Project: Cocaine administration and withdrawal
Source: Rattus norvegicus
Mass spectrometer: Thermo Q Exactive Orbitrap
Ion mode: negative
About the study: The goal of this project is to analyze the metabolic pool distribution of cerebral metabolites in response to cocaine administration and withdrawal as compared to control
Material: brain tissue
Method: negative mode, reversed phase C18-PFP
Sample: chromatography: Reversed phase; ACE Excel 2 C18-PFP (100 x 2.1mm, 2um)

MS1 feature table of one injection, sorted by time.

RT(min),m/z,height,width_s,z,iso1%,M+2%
5.91,619.9,1.4e4,3,-,-,-
5.91,848.4,1.3e4,5,-,-,-
5.91,948.3,1.1e4,6,-,-,-
5.91,964.0,9.6e3,4,-,-,-
5.91,682.8,9.0e3,2,-,-,-
5.91,585.4,8.6e3,3,-,-,-
5.91,701.3,7.6e3,3,-,-,-
5.91,694.1,7.4e3,4,-,-,-
5.91,730.6,6.4e3,6,-,-,-
5.91,567.7,6.1e3,5,-,-,-
5.91,691.9,6.1e3,4,-,-,-
5.92,583.1,3.0e4,2,1,36,-
5.92,787.3,1.7e4,3,-,-,-
5.92,657.0,1.6e4,5,-,-,-
5.92,931.3,1.6e4,4,1,59,-
5.92,462.4,1.5e4,3,1,33,-
5.92,939.3,1.2e4,6,-,-,-
5.92,539.7,1.1e4,2,-,-,-
5.92,911.4,9.9e3,3,-,-,-
5.92,922.9,9.7e3,3,-,-,-
5.92,711.5,9.3e3,4,-,-,-
5.92,665.8,9.1e3,2,1,65,-
5.92,638.4,9.0e3,7,-,-,-
5.92,914.9,8.8e3,4,-,-,-
5.92,315.2,8.5e3,4,-,-,-
5.92,467.5,7.5e3,5,-,-,-
5.92,979.1,7.4e3,4,-,-,-
5.92,664.8,6.6e3,6,-,-,-
5.92,551.7,6.4e3,5,-,-,-
5.92,686.1,5.7e3,4,-,-,-
5.93,875.6,3.5e4,13,-,-,-
5.93,368.5,2.7e4,4,-,-,-
5.93,883.1,2.5e4,6,-,-,-
5.93,924.3,1.9e4,2,1,83,-
5.93,736.6,1.7e4,6,-,-,-
5.93,400.1,1.4e4,6,-,-,-
5.93,735.0,1.1e4,5,-,-,-
5.93,803.1,1.1e4,3,-,-,-
5.93,747.6,9.9e3,4,-,-,-
5.93,680.4,9.1e3,3,-,-,-
5.93,797.0,9.0e3,3,-,-,-
5.93,374.9,8.3e3,3,-,-,-
5.93,846.2,7.2e3,4,-,-,-
5.93,435.5,6.5e3,4,-,-,-
5.93,971.7,2.7e4,5,-,-,-
5.93,857.2,2.0e4,10,1,54,-
5.93,402.0,1.1e4,3,-,-,-
5.93,382.3,1.1e4,4,-,-,-
5.93,669.6,8.6e3,3,-,-,-
5.93,690.4,7.9e3,4,-,-,-
5.93,709.8,7.0e3,3,-,-,-
5.93,885.2,6.8e3,8,-,-,-
5.93,523.4,6.6e3,3,-,-,-
5.93,746.6,6.5e3,7,-,-,-
5.94,517.5,2.3e4,32,-,-,-
5.94,734.4,1.8e4,6,-,-,-
5.94,555.6,1.8e4,3,-,-,-
5.94,951.9,1.7e4,12,-,-,-
5.94,719.6,1.6e4,13,-,-,-
5.94,853.5,1.4e4,5,-,-,-
5.94,944.5,1.1e4,5,-,-,-
5.94,676.9,1.1e4,4,-,-,-
5.94,956.5,9.8e3,4,-,-,-
5.94,934.1,9.1e3,4,-,-,-
5.94,670.8,8.9e3,5,-,-,-
5.94,731.9,7.5e3,3,-,-,-
5.94,801.4,6.2e3,5,-,-,-
5.94,251.2,6.1e3,3,-,-,-
5.94,994.0,6.1e3,3,-,-,-
5.94,943.2,6.0e3,3,-,-,-
5.94,408.5,5.4e3,4,-,-,-
5.95,900.2,3.9e4,8,-,-,-
5.95,396.9,3.0e4,3,1,37,-
5.95,647.7,1.9e4,12,-,-,-
5.95,341.3,1.7e4,3,-,-,-
5.95,639.8,1.6e4,2,-,-,-
5.95,609.1,1.5e4,5,-,-,-
5.95,982.7,7.9e3,5,-,-,-
5.95,716.6,7.8e3,3,-,-,-
5.95,475.5,7.1e3,3,-,-,-
5.95,323.2,7.0e3,5,-,-,-
5.95,738.6,6.6e3,3,-,-,-
5.95,432.5,6.3e3,3,-,-,-
5.96,674.7,3.5e4,36,-,-,-
5.96,309.3,3.0e4,2,1,23,-
5.96,905.0,2.4e4,5,-,-,-
5.96,241.3,2.3e4,3,-,-,-
5.96,433.1,2.2e4,4,-,-,-
5.96,903.7,2.2e4,2,-,-,-
5.96,902.5,2.2e4,8,-,-,-
5.96,661.9,2.0e4,5,-,-,-
5.96,972.9,1.6e4,12,-,-,-
5.96,791.5,1.5e4,6,-,-,-
5.96,940.3,1.5e4,7,-,-,-
5.96,826.5,1.4e4,4,-,-,-
5.96,778.3,1.3e4,3,-,-,-
5.96,699.8,1.0e4,4,-,-,-
5.96,165.0,5.6e3,7,-,-,-
5.96,961.3,5.6e3,8,-,-,-
5.96,975.2,5.5e3,10,-,-,-
